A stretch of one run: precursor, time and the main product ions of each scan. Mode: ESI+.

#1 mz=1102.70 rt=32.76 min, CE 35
strong (>30%): 665.25 647.34 666.31
medium (5-30%): 1084.65 1083.60 485.33 1043.35 486.31 892.43 1044.40 648.33 607.22 891.56 504.14

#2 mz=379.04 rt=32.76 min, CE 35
strong (>30%): 310.97 309.99

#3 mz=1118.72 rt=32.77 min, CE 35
strong (>30%): 794.62 1042.30 557.18 666.43 955.22 758.56 1100.39
medium (5-30%): 475.59 739.14 379.22

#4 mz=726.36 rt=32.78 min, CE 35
strong (>30%): 613.26 627.33 609.28 707.49 608.34 708.31
medium (5-30%): 596.57 614.42 576.82 628.56 231.07 464.37 675.85 333.25

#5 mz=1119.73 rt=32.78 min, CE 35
strong (>30%): 777.63 562.28 794.40 712.45 683.02 1082.52 775.59 1003.38 485.89 989.52 1091.86 454.17
medium (5-30%): 903.77 962.54

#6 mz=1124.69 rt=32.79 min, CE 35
strong (>30%): 1066.63 1065.64
medium (5-30%): 1106.66 1105.70 995.62 994.61
weak (<5%): 1038.67 1096.72 1095.61 1037.71 863.55

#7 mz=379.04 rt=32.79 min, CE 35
strong (>30%): 310.97 310.04

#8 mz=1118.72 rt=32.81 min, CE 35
strong (>30%): 818.22 956.48 703.18 1074.70 890.34 793.16
medium (5-30%): 794.12 809.59

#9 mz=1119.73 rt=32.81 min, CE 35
strong (>30%): 957.11
medium (5-30%): 921.33 1099.04 920.55 1020.63 757.74 1045.22 796.73 939.19 794.02 1102.78 1039.20

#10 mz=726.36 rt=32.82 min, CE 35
strong (>30%): 613.21 627.41 596.25 708.50
medium (5-30%): 681.46 608.69 609.55 628.43 726.66 686.34 614.70 633.08 277.17 341.26

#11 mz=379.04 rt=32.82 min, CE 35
strong (>30%): 311.02 310.05

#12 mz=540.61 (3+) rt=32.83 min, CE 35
strong (>30%): 475.21 488.98 625.97 404.72 450.68 512.03 449.47 350.46
medium (5-30%): 505.74 254.27 736.67 277.02 308.28 298.16

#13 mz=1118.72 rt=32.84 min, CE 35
strong (>30%): 794.55 956.24 887.86 793.61 1082.09 955.43
medium (5-30%): 609.59 908.05 815.37 962.07 792.69 938.53 667.32 703.42

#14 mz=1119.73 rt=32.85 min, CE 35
strong (>30%): 795.39 957.25 1055.50 777.17 989.31
medium (5-30%): 1087.22 1062.75 920.48 810.94 917.28 540.06 1083.79 677.22 1061.74

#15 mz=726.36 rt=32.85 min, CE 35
strong (>30%): 707.58 613.49 627.24 609.28 596.38 607.99 688.32 626.14
medium (5-30%): 708.70 714.14 644.60 533.00 371.26 540.42

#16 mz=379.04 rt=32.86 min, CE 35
strong (>30%): 310.97 310.05

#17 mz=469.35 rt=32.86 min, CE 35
strong (>30%): 451.01 412.30 451.67 295.49 452.48 411.19 303.30 378.91 331.00
medium (5-30%): 424.80 200.22 239.45 370.98 413.25

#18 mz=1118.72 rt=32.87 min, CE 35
strong (>30%): 956.41 794.51 955.69 793.83
medium (5-30%): 920.58 776.25 792.06 705.03 998.50 1064.51 1034.36 874.70 671.61 1074.23

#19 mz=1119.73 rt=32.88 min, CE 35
strong (>30%): 957.30 948.98
medium (5-30%): 795.19 1075.31 1082.98 921.46 671.39 706.19 793.41 863.06 765.25 794.31 329.05 669.56

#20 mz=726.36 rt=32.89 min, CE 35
strong (>30%): 627.44 613.21 707.90 596.61
medium (5-30%): 609.37 608.65 607.83 685.48 613.85 363.43 371.32 631.84 511.44 333.11

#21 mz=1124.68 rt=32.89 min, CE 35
strong (>30%): 1065.64 1066.62
medium (5-30%): 1106.70 1105.68 994.62 995.65
weak (<5%): 1037.70 1095.66 1096.68 1038.66 863.49 898.57

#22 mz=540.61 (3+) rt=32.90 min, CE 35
strong (>30%): 736.52 506.05 316.23
medium (5-30%): 447.95 487.85 522.08 443.61 386.22 503.45 525.06 418.34 461.29 379.41 255.10

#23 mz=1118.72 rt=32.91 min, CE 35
strong (>30%): 956.34 794.41
medium (5-30%): 793.47 792.47 673.25 1064.29 938.30 902.62 796.60 955.27 925.15 860.88 979.39 609.19

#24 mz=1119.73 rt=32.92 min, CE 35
strong (>30%): 795.37 794.38 957.60 811.25 1087.13 672.43 1046.27 956.49 704.22
medium (5-30%): 793.52 1101.28 682.39 991.66 1062.00

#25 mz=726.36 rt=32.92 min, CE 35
strong (>30%): 613.40 708.18 608.40 609.29 596.35 707.31 627.43 371.35
medium (5-30%): 628.41 685.28 614.55 213.11 465.44 299.69

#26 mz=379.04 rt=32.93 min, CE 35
strong (>30%): 310.98 309.98

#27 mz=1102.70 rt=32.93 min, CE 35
strong (>30%): 665.30 666.27
medium (5-30%): 647.28 485.37 1084.59 1083.50 1043.40 648.34 486.34 607.27 892.38 1044.46 891.49 970.41

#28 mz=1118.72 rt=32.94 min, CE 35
strong (>30%): 956.39 794.39 792.69
medium (5-30%): 920.52 557.51 954.45 829.65 803.53 836.21 703.67 587.68 697.36 1000.80 793.46

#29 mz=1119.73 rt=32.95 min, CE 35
strong (>30%): 957.33 1083.56 795.30
medium (5-30%): 719.48 868.02 955.04 919.69 777.42 875.04 759.22 726.47 1075.33 816.17 921.46

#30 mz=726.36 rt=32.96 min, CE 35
strong (>30%): 627.32 708.49 613.58 609.42 628.33
medium (5-30%): 331.42 707.53 612.95 655.18 685.27 614.39 389.18 608.41 646.19

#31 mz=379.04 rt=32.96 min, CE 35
strong (>30%): 310.95 309.96

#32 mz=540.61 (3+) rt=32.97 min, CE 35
strong (>30%): 523.27 513.46 521.78 736.26
medium (5-30%): 493.91 497.76 679.72 512.27 491.26 363.51 360.33 496.78 298.96 431.21

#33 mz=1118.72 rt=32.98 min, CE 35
strong (>30%): 956.34 794.37
medium (5-30%): 792.23 793.30 776.40 902.22 956.95 721.25 1004.25 979.54 705.49 1043.88 391.22 882.89

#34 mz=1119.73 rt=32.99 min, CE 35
strong (>30%): 957.05 794.54
medium (5-30%): 867.26 921.32 842.99 989.12 680.22 955.61 810.79 485.63 796.11 962.83 1065.47 782.82

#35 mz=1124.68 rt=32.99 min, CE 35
strong (>30%): 1066.62 1065.62
medium (5-30%): 1106.68 1105.70 995.69 994.55
weak (<5%): 1038.73 1096.73 863.55 1095.65 1037.58 864.54

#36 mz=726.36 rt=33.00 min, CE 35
strong (>30%): 627.43 613.47 596.45 609.13 708.49
medium (5-30%): 667.14 707.69 608.29 333.20 714.72 623.35 610.59 628.06 583.25

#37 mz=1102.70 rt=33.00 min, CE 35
strong (>30%): 665.20 666.28 1084.58
medium (5-30%): 1044.35 647.24 648.41 485.30 486.36 971.44 607.35 892.48 893.39 1083.46 339.32

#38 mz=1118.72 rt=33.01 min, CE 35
strong (>30%): 794.30 956.65 818.45 867.10 836.03 1082.53
medium (5-30%): 792.48 1009.96 851.91 816.31 1064.00 817.44 1100.25 793.26

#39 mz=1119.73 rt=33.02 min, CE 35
strong (>30%): 957.10 1101.49 1065.40 903.67
medium (5-30%): 1044.50 955.71 1091.62 921.63 1007.34 736.12 887.36 767.10 487.05 867.42

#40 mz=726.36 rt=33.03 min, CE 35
strong (>30%): 613.41 627.53 596.40 707.75
medium (5-30%): 628.54 708.53 561.84 608.44 254.27 703.28 385.69 544.98 680.92 647.47

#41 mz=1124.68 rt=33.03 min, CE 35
strong (>30%): 1066.65 1065.60
medium (5-30%): 1106.74 1105.69 995.66 994.59
weak (<5%): 1096.70 1038.76 1037.70 1095.63 864.56

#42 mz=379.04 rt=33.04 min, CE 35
strong (>30%): 310.97 309.98

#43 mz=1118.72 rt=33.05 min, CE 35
strong (>30%): 956.37 955.32
medium (5-30%): 827.16 366.39 636.61 1021.76 920.75 1064.71 1100.58 458.42 715.02 860.34 794.26 1082.48

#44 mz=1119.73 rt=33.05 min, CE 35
strong (>30%): 1055.51 1003.22 957.61 819.32 876.59 583.20 777.27
medium (5-30%): 905.59 602.51 672.51 955.20 810.65 1060.82 1091.48

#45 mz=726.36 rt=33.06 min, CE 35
strong (>30%): 627.48 708.40 609.34 613.38 707.37 596.20 587.52
medium (5-30%): 663.39 628.45 469.44 456.31 685.78 614.41 546.30

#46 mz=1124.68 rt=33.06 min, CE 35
strong (>30%): 1066.64 1065.63
medium (5-30%): 1106.64 1105.65 995.67 994.56
weak (<5%): 1095.64 1096.73 1038.75 863.52

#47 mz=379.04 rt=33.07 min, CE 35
strong (>30%): 310.94 309.97

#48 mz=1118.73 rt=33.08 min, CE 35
strong (>30%): 794.40 956.02 744.32 1101.92 668.71 791.63 1072.83 956.72
medium (5-30%): 916.58 704.33 892.61 759.73 1100.06 817.73

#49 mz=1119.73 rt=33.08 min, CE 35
strong (>30%): 957.29 793.37 1061.63 788.61 722.36 924.60
medium (5-30%): 1008.61 828.56 517.31

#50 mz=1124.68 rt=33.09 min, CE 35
strong (>30%): 1066.65 1065.71
medium (5-30%): 1106.67 1105.67 995.70
weak (<5%): 994.61 1096.74 1038.66 1037.70 864.58 899.48 1062.73

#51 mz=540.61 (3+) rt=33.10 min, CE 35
strong (>30%): 453.51 353.55 523.28 456.56
medium (5-30%): 370.31 472.40 338.26 297.01 512.92 504.15 225.15 310.11 469.20 366.46

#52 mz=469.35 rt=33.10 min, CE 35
strong (>30%): 412.95 412.35 275.18 451.45 340.23 453.24 339.44 373.22 452.29 387.16 155.09 433.12 367.11 307.54

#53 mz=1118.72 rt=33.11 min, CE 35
strong (>30%): 423.13 794.26 809.50 1058.65 955.96
medium (5-30%): 956.57 745.74 793.38

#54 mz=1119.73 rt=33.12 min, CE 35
strong (>30%): 795.54 1060.41 793.42 971.44 982.82
medium (5-30%): 612.40 956.48 642.31 1007.27 957.28 1013.17 1083.66

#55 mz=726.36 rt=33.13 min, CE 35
strong (>30%): 627.20 613.42 707.50 708.47 628.40
medium (5-30%): 596.00 703.41 596.70 609.24 608.33 333.27 685.17 550.45 614.34

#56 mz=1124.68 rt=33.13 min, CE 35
strong (>30%): 1065.68 1066.65
medium (5-30%): 1105.65 1106.65 994.59 995.71
weak (<5%): 1095.57 1037.77 1038.63 1096.64 863.51

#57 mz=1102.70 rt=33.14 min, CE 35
strong (>30%): 665.28 666.27 1084.60 647.20
medium (5-30%): 648.37 485.29 486.25 1044.51 1083.58 892.37 1043.56 893.30 339.11 607.36

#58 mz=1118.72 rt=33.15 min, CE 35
strong (>30%): 956.49 1100.24 722.54 902.19 632.31 705.13 777.78
medium (5-30%): 587.19 860.15 1043.57 680.05 1058.28 633.62 1040.45

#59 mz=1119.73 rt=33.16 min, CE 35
strong (>30%): 545.04 1027.95 1007.65 759.42 892.50 910.38 939.10 569.94 1061.78 722.61 989.59 1060.32
medium (5-30%): 776.96 764.46

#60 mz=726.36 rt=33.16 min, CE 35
strong (>30%): 613.30 708.16 627.25 609.36 596.46
medium (5-30%): 545.93 608.03 630.15 707.48 572.36 310.25 628.56 484.27 295.33

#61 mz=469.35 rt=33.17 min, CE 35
strong (>30%): 451.16 460.09 227.21
medium (5-30%): 330.93 424.87 439.33 413.10 452.54 213.37 348.99 308.10 279.16 431.72 390.09

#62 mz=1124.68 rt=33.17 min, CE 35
strong (>30%): 1065.67 1066.66
medium (5-30%): 1106.63 1105.65 994.60 995.70
weak (<5%): 1038.76 1096.72 1095.64 863.51 1037.69 898.48

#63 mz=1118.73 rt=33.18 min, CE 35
strong (>30%): 655.52 956.23 1101.01 793.51 920.17 754.46
medium (5-30%): 1100.06 938.90 809.29 682.49 1091.72 794.53

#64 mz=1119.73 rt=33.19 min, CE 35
strong (>30%): 1091.65 515.36 1061.56 1031.10 410.46
medium (5-30%): 335.95 1035.53 796.97 726.97 939.30

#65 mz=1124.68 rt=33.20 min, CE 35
strong (>30%): 1066.62 1065.62
medium (5-30%): 1106.66 1105.65 995.59 994.55
weak (<5%): 1038.61 1096.62 1095.62

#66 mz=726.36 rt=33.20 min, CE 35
strong (>30%): 627.48 613.55 707.49 609.28 708.20
medium (5-30%): 685.31 608.61 614.27 596.30 689.35 465.19 628.50 333.41 443.96

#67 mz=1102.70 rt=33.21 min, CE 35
strong (>30%): 665.30 666.28 1084.63 647.31
medium (5-30%): 485.32 648.32 486.29 1083.57 1044.49 607.17 892.38 608.37 1043.45 971.59

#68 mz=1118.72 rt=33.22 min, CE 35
strong (>30%): 956.08
medium (5-30%): 883.73 956.69 877.51 740.65 1082.56 648.31 875.24

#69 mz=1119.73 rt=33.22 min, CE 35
strong (>30%): 810.95 691.57 957.26 972.91
medium (5-30%): 1062.53 581.41 939.32 681.88 859.53 1099.92 1060.38 877.47 656.52 647.20

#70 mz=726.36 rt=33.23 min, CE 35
strong (>30%): 609.41 613.43 627.34 708.00 608.35
medium (5-30%): 708.72 596.53 569.78 515.11 628.47 381.36 595.55 555.24 687.33

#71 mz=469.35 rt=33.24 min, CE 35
strong (>30%): 331.47 388.15 333.16 369.26 451.18 452.37 353.18 415.18 289.27 204.02 439.22 393.54 428.24 410.09

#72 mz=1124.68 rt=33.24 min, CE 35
strong (>30%): 1066.68 1065.67
medium (5-30%): 1106.70 1105.68 995.58 994.63
weak (<5%): 1038.60 1096.78 1037.63 1095.64 863.62 898.54

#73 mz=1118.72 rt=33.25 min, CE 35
strong (>30%): 956.52 838.99 1087.85 776.42
medium (5-30%): 794.34 678.57 955.32 1064.37 637.36 1008.96 1050.83 915.81 486.47

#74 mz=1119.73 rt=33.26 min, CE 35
strong (>30%): 1055.35 903.07 957.05 1075.86 837.96 1033.45 789.25 799.53 741.68 1019.49 810.94 1101.58 1009.78
medium (5-30%): 877.33

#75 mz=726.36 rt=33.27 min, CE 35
strong (>30%): 613.39 627.43 708.22 609.23 596.42 706.95 628.44
medium (5-30%): 614.49 371.16 467.37 420.13 685.90 559.13 363.24

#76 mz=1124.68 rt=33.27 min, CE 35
strong (>30%): 1066.65 1065.66
medium (5-30%): 1106.68 1105.67 995.59 994.60 1038.64
weak (<5%): 1096.77 1095.61 1037.62 863.47

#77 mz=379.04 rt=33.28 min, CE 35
strong (>30%): 310.98 309.99

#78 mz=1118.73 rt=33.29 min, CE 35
strong (>30%): 956.81 923.31 794.37 340.38 404.53 1082.32 1054.24 838.64 972.70
medium (5-30%): 955.66 358.22 375.39 1029.46 776.35

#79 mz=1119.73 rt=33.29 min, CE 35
strong (>30%): 1091.59 957.02 917.57 794.40 779.53 738.76 948.69 819.76 983.11 1101.81 1055.69
medium (5-30%): 688.67 1061.48 795.63

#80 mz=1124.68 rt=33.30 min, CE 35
strong (>30%): 1065.67 1066.65
medium (5-30%): 1106.67 1105.69 994.61 995.56
weak (<5%): 1037.73 1038.80 1096.71 1095.60 863.61 864.53

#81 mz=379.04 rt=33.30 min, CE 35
strong (>30%): 310.97 309.98

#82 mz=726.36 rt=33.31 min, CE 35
strong (>30%): 613.54 627.60 708.28 608.21
medium (5-30%): 707.43 609.30 596.44 628.47 487.23 371.45 477.30 595.31 550.41 622.37

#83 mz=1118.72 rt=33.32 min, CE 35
strong (>30%): 694.66 925.77 794.35 948.58 786.55
medium (5-30%): 699.95 1004.26 1082.35

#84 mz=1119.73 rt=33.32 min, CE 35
strong (>30%): 989.10 1101.56 957.64 921.55
medium (5-30%): 961.46 752.39 1092.75 649.07 1098.75 1091.86

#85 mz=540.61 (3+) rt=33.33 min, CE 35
strong (>30%): 327.27 430.06 525.77 495.66 469.31 239.20 309.26 310.51 377.72 211.00 255.45 412.30 522.40 336.18

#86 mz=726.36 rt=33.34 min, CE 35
strong (>30%): 613.60 627.36 596.61 708.31 609.43 707.35
medium (5-30%): 608.13 612.99 472.18 607.41 505.26 628.61 618.32 685.54

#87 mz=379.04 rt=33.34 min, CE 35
strong (>30%): 310.98 310.00

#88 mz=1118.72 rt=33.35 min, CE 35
strong (>30%): 955.43 667.33 986.51 1100.26 794.31 902.72 842.19 956.64 872.75
medium (5-30%): 809.72

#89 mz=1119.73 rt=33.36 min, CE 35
strong (>30%): 917.32 1075.39 1007.94 810.49 1073.67 1044.00 995.70 859.56 967.45
medium (5-30%): 781.24 1091.63 957.46

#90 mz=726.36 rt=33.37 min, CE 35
strong (>30%): 613.46 627.27 609.11 708.35
medium (5-30%): 596.63 707.42 554.63 628.37 698.55 487.19 542.76 557.16 666.32 680.30

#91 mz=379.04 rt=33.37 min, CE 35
strong (>30%): 311.00
medium (5-30%): 310.02

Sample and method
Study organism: Brassica oleracea var. capitata
Acquired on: LTQ-FT (Thermo Fisher Scientific)
Sample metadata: treatment: 6t compost; cultivar: YR Seisyun; organism: Brassica oleracea var. capitata; tissue: leaf
Data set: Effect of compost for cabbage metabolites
